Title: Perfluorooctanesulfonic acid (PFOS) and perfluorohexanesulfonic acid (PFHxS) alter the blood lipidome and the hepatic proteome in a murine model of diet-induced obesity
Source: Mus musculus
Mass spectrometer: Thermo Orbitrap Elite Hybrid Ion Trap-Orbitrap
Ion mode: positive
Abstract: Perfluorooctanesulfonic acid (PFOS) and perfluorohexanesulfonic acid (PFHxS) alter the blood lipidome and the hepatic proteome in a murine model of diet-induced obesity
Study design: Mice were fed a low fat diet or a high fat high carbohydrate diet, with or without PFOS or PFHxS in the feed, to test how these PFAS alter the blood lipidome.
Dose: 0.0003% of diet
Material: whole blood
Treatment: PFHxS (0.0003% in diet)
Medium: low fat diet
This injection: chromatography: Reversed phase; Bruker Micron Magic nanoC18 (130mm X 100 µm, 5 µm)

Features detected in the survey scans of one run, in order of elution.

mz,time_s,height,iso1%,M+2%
383.080,2070,4.3e3,-,-
501.086,2070,3.3e3,33,-
703.421,2070,3.2e3,40,-
563.088,2070,3.1e3,-,-
766.155,2070,2.1e3,-,-
370.314,2070,2.1e3,-,-
459.078,2070,2.0e3,-,-
371.162,2070,2.0e3,-,-
615.369,2070,1.6e3,-,-
421.317,2070,1.2e3,-,-
369.225,2070,1.1e3,-,-
427.068,2070,1.0e3,-,-
443.047,2070,8.9e2,-,-
558.317,2073,4.0e3,-,-
407.241,2073,4.0e3,-,-
365.030,2073,1.7e3,-,-
453.209,2073,1.3e3,-,-
558.170,2073,1.0e3,-,-
383.148,2073,9.5e2,-,-
542.322,2077,2.5e3,-,-
791.474,2077,2.5e3,-,-
742.493,2077,2.3e3,-,-
924.267,2077,1.7e3,83,74
403.209,2077,1.2e3,-,-
675.377,2077,1.1e3,-,-
677.915,2077,1.1e3,-,-
929.223,2077,9.7e2,-,-
536.333,2078,1.1e4,33,-
368.103,2078,2.8e3,-,-
698.467,2078,1.6e3,-,-
532.302,2078,1.2e3,-,-
540.307,2078,1.1e3,-,-
831.549,2078,1.0e3,-,-
363.251,2078,9.8e2,-,-
503.332,2078,8.8e2,-,-
747.448,2081,3.1e3,-,-
367.992,2081,2.5e3,-,-
874.571,2081,1.5e3,-,-
579.123,2081,8.5e2,-,-
611.248,2085,3.0e3,-,-
792.477,2085,1.2e3,-,-
379.245,2085,9.9e2,-,-
413.006,2085,8.5e2,-,-
595.154,2085,7.9e2,-,-
381.188,2089,2.7e3,-,-
697.359,2089,1.6e3,-,-
631.352,2089,1.1e3,-,-
421.256,2089,1.1e3,-,-
449.167,2092,2.1e4,17,-
443.150,2092,1.2e4,20,-
350.144,2092,3.9e3,-,-
387.088,2092,3.6e3,-,-
786.519,2092,2.5e3,53,-
499.242,2092,1.4e3,-,-
492.307,2092,1.2e3,-,-
567.047,2092,1.2e3,-,-
470.086,2092,1.2e3,-,-
743.496,2092,8.6e2,-,-
393.210,2097,1.9e3,-,-
630.190,2097,1.7e3,-,-
439.230,2097,1.7e3,-,-
609.307,2097,1.5e3,-,-
361.273,2097,1.1e3,-,-
627.870,2097,1.0e3,-,-
658.411,2097,1.0e3,-,-
503.295,2097,9.0e2,-,-
565.052,2097,8.9e2,-,-
389.171,2101,9.4e3,-,-
492.050,2101,3.7e3,-,-
539.164,2101,1.5e3,-,-
524.273,2101,1.4e3,-,-
725.466,2101,1.2e3,-,-
630.380,2101,1.2e3,-,-
599.265,2101,1.1e3,-,-
481.261,2101,1.0e3,-,-
649.884,2101,9.6e2,-,-
652.393,2101,9.4e2,-,-
373.104,2102,2.3e3,-,-
539.145,2102,1.4e3,-,-
384.329,2102,1.3e3,-,-
369.125,2102,9.6e2,-,-
432.885,2104,4.0e3,-,-
430.888,2104,3.7e3,-,-
532.113,2104,3.7e3,42,-
998.286,2104,1.6e3,90,-
473.271,2104,1.5e3,-,-
451.258,2104,1.3e3,-,-
1072.304,2106,3.0e3,-,-
1075.303,2106,1.8e3,54,-
835.500,2106,1.7e3,47,-
554.094,2106,1.4e3,-,-
696.419,2106,1.3e3,-,-
748.451,2106,1.3e3,-,-
565.281,2106,1.1e3,-,-
423.148,2106,1.1e3,-,-
908.236,2106,1.1e3,-,-
784.577,2106,1.1e3,-,-
660.907,2106,1.0e3,-,-
569.313,2106,1.0e3,-,-
427.361,2106,9.4e2,-,-
353.070,2106,9.1e2,-,-
497.343,2106,7.5e2,-,-
518.323,2109,1.6e4,26,-
423.289,2109,3.9e3,-,-
830.545,2109,2.0e3,-,-
653.333,2109,1.9e3,-,-
453.245,2109,1.8e3,-,-
377.047,2109,1.2e3,-,-
500.312,2111,1.1e4,28,-
437.235,2111,1.4e3,-,-
741.385,2111,1.2e3,-,-
575.103,2114,5.4e3,40,35
398.067,2114,4.5e3,-,-
417.039,2114,2.6e3,-,-
443.297,2114,1.5e3,-,-
360.066,2114,1.4e3,-,-
487.323,2114,1.4e3,-,-
545.114,2114,1.3e3,-,-
746.524,2114,1.2e3,-,-
963.249,2114,1.1e3,-,-
449.251,2114,7.7e2,-,-
550.312,2117,5.8e3,32,-
628.192,2117,5.6e3,49,-
537.148,2117,4.8e3,35,-
635.127,2117,4.5e3,-,-
1074.304,2117,2.7e3,-,-
435.271,2117,1.5e3,-,-
619.401,2117,9.9e2,-,-
435.235,2117,9.1e2,-,-
551.107,2120,5.5e3,-,-
573.088,2120,3.6e3,35,-
530.138,2120,9.7e2,-,-
547.356,2120,9.3e2,-,-
650.437,2120,8.4e2,-,-
621.415,2124,1.7e3,-,-
575.375,2124,1.2e3,-,-
523.357,2124,9.4e2,-,-
429.318,2124,8.8e2,-,-
401.250,2125,3.4e3,-,-
403.175,2125,1.7e3,-,-
478.000,2126,1.6e3,-,-
422.237,2126,1.4e3,-,-
565.122,2126,1.4e3,-,-
704.209,2126,9.8e2,-,-
382.101,2126,9.0e2,-,-
577.123,2126,7.8e2,-,-
787.522,2128,8.3e2,-,-
621.076,2128,6.9e2,-,-
384.098,2131,8.8e3,18,-
403.138,2131,2.9e3,-,-
702.497,2131,1.3e3,-,-
433.065,2131,9.8e2,-,-
456.120,2131,9.0e2,-,-
359.101,2133,7.6e3,21,-
367.245,2133,3.2e3,-,-
359.218,2133,1.9e3,-,-
536.966,2133,8.7e2,-,-
353.267,2133,8.2e2,-,-
530.138,2133,8.0e2,-,-
507.065,2133,7.0e2,-,-
634.148,2135,7.7e3,-,-
381.083,2135,2.4e3,-,-
462.948,2135,1.2e3,-,-
663.427,2135,1.0e3,-,-
395.168,2135,8.0e2,-,-
478.292,2135,7.3e2,-,-
393.084,2138,1.6e3,-,-
443.112,2138,1.4e3,-,-
383.148,2138,9.7e2,-,-
544.105,2138,8.9e2,-,-
521.342,2138,7.4e2,-,-
353.071,2138,7.3e2,-,-
532.112,2142,4.0e3,32,-
524.312,2142,1.6e3,-,-
407.204,2142,1.1e3,-,-
376.546,2142,8.2e2,-,-
376.727,2145,1.2e3,-,-
1080.259,2145,1.1e3,-,-
403.209,2145,1.0e3,-,-
390.276,2145,9.7e2,-,-
425.127,2145,9.3e2,-,-
415.050,2147,1.2e4,-,-
703.211,2147,1.7e3,-,-
415.357,2147,1.1e3,-,-
479.297,2147,1.1e3,-,-
710.146,2147,9.3e2,-,-
351.251,2147,8.9e2,-,-
473.271,2147,8.1e2,-,-
363.250,2147,7.0e2,-,-
429.217,2148,4.1e3,29,-
505.346,2148,9.1e2,-,-
405.165,2152,3.3e3,-,-
647.359,2152,2.1e3,-,-
603.332,2152,1.9e3,-,-
365.277,2152,1.3e3,-,-
433.256,2152,1.1e3,-,-
526.376,2152,1.1e3,-,-
577.331,2152,7.1e2,-,-
362.904,2153,4.3e3,-,-
360.904,2153,4.3e3,-,-
691.385,2153,2.2e3,-,-
735.411,2153,1.8e3,-,-
686.430,2153,1.3e3,-,-
367.085,2153,1.3e3,-,-
526.291,2153,1.2e3,-,-
351.157,2153,1.0e3,-,-
376.649,2153,9.8e2,-,-
375.833,2153,7.2e2,-,-
614.904,2156,2.8e3,-,-
376.685,2156,1.1e3,-,-
492.307,2156,9.5e2,-,-
375.806,2156,8.9e2,-,-
382.208,2158,2.3e3,38,-
375.756,2158,2.3e3,-,-
478.196,2158,2.0e3,-,-
376.763,2158,1.8e3,-,-
375.928,2158,1.3e3,-,-
376.552,2158,1.2e3,-,-
375.863,2158,1.0e3,-,-
375.885,2158,9.6e2,-,-
768.536,2161,1.5e4,46,-
751.509,2161,1.4e4,43,-
414.215,2161,1.3e4,22,-
358.248,2161,1.3e4,14,-
421.317,2161,5.4e3,17,-
414.206,2161,2.9e3,-,-
1143.788,2161,2.6e3,-,-
375.970,2161,2.3e3,-,-
528.198,2161,2.2e3,-,-
449.348,2161,1.8e3,-,-
375.704,2161,1.5e3,-,-
375.827,2161,1.4e3,-,-
376.630,2161,1.2e3,-,-
376.698,2161,1.2e3,-,-
375.871,2161,9.8e2,-,-
376.788,2161,9.4e2,-,-
482.155,2165,1.1e3,-,-
350.988,2169,9.2e3,-,-
383.080,2169,7.7e3,-,-
963.249,2169,2.2e3,-,-
352.985,2169,2.1e3,-,-
524.273,2169,1.5e3,-,-
1042.265,2169,1.5e3,-,-
433.089,2169,9.4e2,-,-
381.101,2174,8.8e3,15,-
502.291,2174,3.8e3,28,-
1073.305,2174,3.7e3,-,-
504.344,2174,3.4e3,-,-
544.338,2174,3.2e3,33,-
614.179,2174,3.0e3,-,-
417.017,2174,2.5e3,-,-
622.406,2174,2.3e3,-,-
475.055,2174,2.2e3,-,-
1078.261,2174,2.0e3,82,-
480.308,2174,1.8e3,-,-
387.289,2174,1.8e3,-,-
1077.261,2174,1.7e3,-,-
526.328,2174,1.6e3,-,-
546.487,2174,1.5e3,-,-
423.235,2174,1.5e3,-,-
459.078,2174,1.3e3,-,-
375.214,2174,1.3e3,-,-
383.243,2174,1.2e3,-,-
373.235,2174,1.1e3,-,-
355.533,2174,1.1e3,-,-
393.210,2174,1.1e3,-,-
478.329,2177,6.2e3,28,-
399.021,2177,6.0e3,-,-
370.295,2177,3.8e3,-,-
496.338,2177,3.3e3,-,-
784.580,2177,2.8e3,-,-
395.259,2177,2.5e3,-,-
367.320,2177,2.4e3,-,-
391.246,2177,2.4e3,-,-
383.295,2177,2.3e3,-,-
468.103,2177,2.0e3,-,-
371.277,2177,1.8e3,-,-
480.157,2177,1.6e3,-,-
385.178,2177,1.4e3,-,-
393.225,2177,1.3e3,-,-
521.342,2177,1.3e3,-,-
415.303,2177,1.2e3,-,-
361.273,2177,1.1e3,-,-
365.193,2177,1.0e3,-,-
639.087,2177,9.9e2,-,-
427.089,2177,9.9e2,-,-
490.106,2177,9.7e2,-,-
381.280,2180,1.6e4,21,-
395.147,2180,4.1e3,-,-
510.317,2180,3.2e3,-,-
419.277,2180,2.9e3,-,-
379.122,2180,2.5e3,-,-
367.300,2180,2.1e3,-,-
399.272,2180,1.8e3,-,-
390.111,2180,1.2e3,-,-
608.390,2180,1.2e3,-,-
523.113,2180,1.1e3,-,-
403.018,2180,1.1e3,-,-
365.136,2180,1.0e3,-,-
383.149,2184,6.3e3,-,-
537.148,2184,5.1e3,-,-
703.573,2184,4.0e3,-,-
623.154,2184,3.4e3,-,-
502.328,2184,2.8e3,-,-
522.354,2184,2.6e3,32,-
651.147,2184,2.1e3,-,-
551.354,2184,1.6e3,-,-
683.432,2184,1.3e3,-,-
678.477,2184,1.3e3,-,-
766.531,2184,1.2e3,-,-
365.265,2184,1.1e3,-,-
459.024,2184,1.0e3,-,-
431.069,2187,7.0e3,-,-
534.318,2187,6.8e3,28,-
375.251,2187,1.9e3,-,-
965.248,2187,1.3e3,-,-
421.256,2187,8.7e2,-,-
727.458,2192,9.8e2,-,-
404.220,2195,3.8e3,-,-
425.149,2195,3.6e3,-,-
367.331,2195,3.5e3,-,-
722.502,2199,1.5e3,-,-
427.361,2199,1.0e3,-,-
448.217,2202,4.2e3,-,-
431.191,2202,2.5e3,-,-
526.291,2202,1.3e3,-,-
395.117,2202,1.1e3,-,-
399.039,2202,1.1e3,-,-
538.349,2203,8.4e3,30,-
393.298,2203,6.2e3,27,-
520.338,2203,4.1e3,-,-
731.604,2203,2.4e3,-,-
353.343,2203,2.2e3,-,-
463.302,2203,2.2e3,-,-
365.229,2203,2.0e3,-,-
538.149,2203,1.9e3,-,-
377.230,2203,1.4e3,-,-
575.094,2203,1.4e3,-,-
487.279,2203,1.3e3,-,-
639.406,2203,1.2e3,-,-
363.214,2203,1.1e3,-,-
393.262,2203,1.1e3,-,-
675.542,2203,9.3e2,-,-
390.275,2206,9.4e3,-,-
473.039,2206,8.1e3,31,23
367.209,2206,5.1e3,-,-
395.063,2206,3.8e3,27,-
784.581,2206,2.6e3,-,-
571.549,2206,2.3e3,-,-
507.328,2206,2.1e3,-,-
353.268,2206,1.0e3,-,-
629.548,2206,1.0e3,-,-
515.085,2206,1.0e3,-,-
590.425,2206,9.9e2,-,-
758.568,2207,1.4e4,-,-
400.248,2207,7.0e3,29,-
389.230,2207,2.5e3,-,-
704.576,2207,1.8e3,-,-
804.550,2207,1.7e3,-,-
501.076,2207,1.6e3,-,-
756.551,2207,1.5e3,-,-
395.352,2207,1.4e3,-,-
406.350,2207,1.4e3,-,-
369.183,2207,1.2e3,-,-
409.133,2207,1.2e3,-,-
710.147,2207,1.1e3,-,-
710.166,2207,9.5e2,-,-
387.272,2209,4.6e3,-,-
439.088,2209,1.7e3,-,-
595.380,2209,1.6e3,-,-
354.650,2209,1.4e3,-,-
363.288,2209,1.2e3,-,-
738.645,2209,1.2e3,-,-
655.314,2209,1.1e3,-,-
497.343,2209,1.0e3,-,-
623.409,2209,9.0e2,-,-
422.236,2209,8.7e2,-,-
782.567,2212,2.0e4,49,12
413.096,2212,6.2e3,-,-
490.071,2212,5.5e3,-,-
417.039,2212,5.4e3,-,-
636.422,2212,1.1e3,-,-
355.438,2212,1.1e3,-,-
455.349,2212,1.1e3,-,-
363.250,2212,1.1e3,-,-
425.128,2212,1.0e3,-,-
499.128,2212,9.9e2,-,-
417.282,2215,1.0e4,-,-
381.261,2215,8.0e3,19,-
759.571,2215,7.3e3,-,-
546.352,2215,5.6e3,-,-
570.545,2215,5.4e3,-,-
361.052,2215,4.8e3,-,-
461.308,2215,3.6e3,-,-
808.583,2215,3.2e3,-,-
780.550,2215,2.0e3,-,-
543.098,2215,1.5e3,-,-
490.107,2215,1.4e3,-,-
811.601,2215,1.3e3,-,-
549.038,2215,1.2e3,-,-
